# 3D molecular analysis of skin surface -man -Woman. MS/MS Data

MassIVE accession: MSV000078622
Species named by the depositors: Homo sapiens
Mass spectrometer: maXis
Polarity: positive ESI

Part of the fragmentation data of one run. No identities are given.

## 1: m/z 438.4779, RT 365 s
• 119.0793 | 0.67
• 145.1026 | 0.41
• 167.0680 | 0.81
• 173.1321 | 0.59
• 189.0730 | 1.00
• 246.2253 | 0.55
• 249.1499 | 0.88
• 316.8143 | 0.44
• 323.2280 | 0.50
• 331.2142 | 0.53
• 348.9232 | 0.63
• 385.2990 | 0.69
• 393.3467 | 0.66
• 395.1481 | 0.23
• 398.8349 | 0.56
• 403.3375 | 0.83
• 435.1733 | 0.63
• 436.1077 | 0.91

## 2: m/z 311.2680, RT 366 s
• 91.0509 | 0.35
• 132.9785 | 0.39
• 135.0007 | 0.32
• 144.0023 | 0.43
• 175.9501 | 0.38
• 183.9998 | 0.27
• 207.0279 | 0.32
• 212.0854 | 0.30
• 224.1406 | 0.38
• 248.8989 | 0.33
• 249.1501 | 0.51
• 249.9170 | 0.42
• 250.1435 | 0.29
• 253.1545 | 0.23
• 263.0890 | 0.28
• 267.0116 | 0.48
• 272.2552 | 0.33
• 277.2184 | 0.49
• 295.2349 | 0.41
• 309.1809 | 1.00
• 309.2095 | 0.73
• 309.2357 | 0.26

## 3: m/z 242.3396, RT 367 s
• 89.0364 | 0.76
• 97.0630 | 0.98
• 115.9755 | 0.86
• 158.0732 | 0.71
• 171.1249 | 0.29
• 183.0914 | 0.98
• 196.9702 | 0.93
• 203.1783 | 1.00
• 209.2007 | 0.83

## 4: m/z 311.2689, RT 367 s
• 93.0688 | 0.94
• 147.0047 | 0.49
• 173.0746 | 0.77
• 181.1501 | 0.41
• 196.9729 | 0.55
• 212.9352 | 0.45
• 213.1705 | 0.70
• 223.0368 | 0.77
• 225.1754 | 0.60
• 230.8898 | 0.74
• 237.0586 | 0.81
• 267.9715 | 0.68
• 269.0246 | 0.58
• 269.0768 | 1.00
• 271.1705 | 0.87
• 271.2041 | 0.74
• 283.1664 | 0.98
• 290.1732 | 0.79
• 306.6973 | 0.45
• 309.1378 | 0.53
• 309.1902 | 0.68

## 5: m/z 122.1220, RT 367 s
• 103.0388 | 0.81
• 103.9517 | 0.61
• 103.9659 | 0.19
• 105.9492 | 0.49
• 106.0630 | 1.00
• 107.0807 | 0.73

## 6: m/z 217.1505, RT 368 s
• 104.0085 | 0.92
• 132.9831 | 0.74
• 148.1116 | 0.81
• 149.0939 | 0.81
• 173.9106 | 0.70
• 194.9675 | 0.72
• 200.1410 | 1.00
• 204.9746 | 0.72

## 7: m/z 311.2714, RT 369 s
• 257.1874 | 0.30
• 264.0222 | 0.50
• 268.1016 | 0.41
• 271.1665 | 0.53
• 272.8724 | 0.53
• 276.2384 | 0.12
• 295.7544 | 0.59
• 301.9040 | 1.00
• 308.7073 | 0.50
• 308.9521 | 0.36
• 309.1270 | 0.47
• 309.2056 | 0.48
• 309.2155 | 0.69

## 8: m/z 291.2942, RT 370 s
• 117.0665 | 0.24
• 140.1060 | 0.22
• 158.1131 | 0.25
• 160.1312 | 1.00
• 161.0639 | 0.22
• 161.1309 | 0.28
• 172.0786 | 0.21
• 177.1263 | 0.25
• 185.9697 | 0.30
• 190.1634 | 0.26
• 201.1328 | 0.22
• 213.1703 | 0.22
• 229.1969 | 0.19
• 232.1763 | 0.25
• 233.0897 | 0.30
• 247.1991 | 0.36
• 247.2253 | 0.22
• 248.2094 | 0.30
• 251.0661 | 0.29
• 273.2133 | 0.25
• 289.1503 | 0.20
• 289.2176 | 0.25

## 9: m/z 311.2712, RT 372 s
• 103.0509 | 0.75
• 146.9974 | 0.73
• 173.0719 | 0.61
• 204.9062 | 0.63
• 211.1534 | 0.82
• 213.1646 | 0.61
• 225.0320 | 0.71
• 235.9081 | 1.00
• 243.1349 | 0.41
• 248.0395 | 0.71
• 253.0689 | 0.71
• 255.0542 | 0.57
• 255.7887 | 0.64
• 261.0918 | 0.12
• 264.2002 | 1.00
• 272.1632 | 0.66
• 274.8778 | 0.82
• 283.0860 | 0.80
• 307.6736 | 0.34
• 309.1831 | 0.79

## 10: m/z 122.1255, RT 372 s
• 106.0620 | 1.00
• 107.0692 | 0.94

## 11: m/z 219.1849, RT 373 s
• 95.9819 | 0.07
• 122.0658 | 0.08
• 137.1288 | 0.10
• 151.1097 | 0.10
• 159.1205 | 0.10
• 162.0907 | 0.11
• 163.1506 | 0.10
• 174.9721 | 0.05
• 178.9927 | 0.08
• 201.1583 | 0.08
• 201.9916 | 0.10
• 217.0661 | 0.06
• 217.1043 | 1.00
• 217.1540 | 0.07

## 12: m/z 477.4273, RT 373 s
• 139.0741 | 0.95
• 154.1084 | 1.00
• 158.0181 | 0.73
• 163.0217 | 0.64
• 228.1467 | 0.62
• 255.0509 | 0.38
• 270.9762 | 0.82
• 280.8241 | 0.62
• 346.8784 | 0.91
• 384.1906 | 0.76
• 410.4531 | 0.78
• 427.7138 | 0.65
• 440.2473 | 0.62
• 450.8894 | 0.67
• 475.2532 | 0.53
• 475.3226 | 0.71
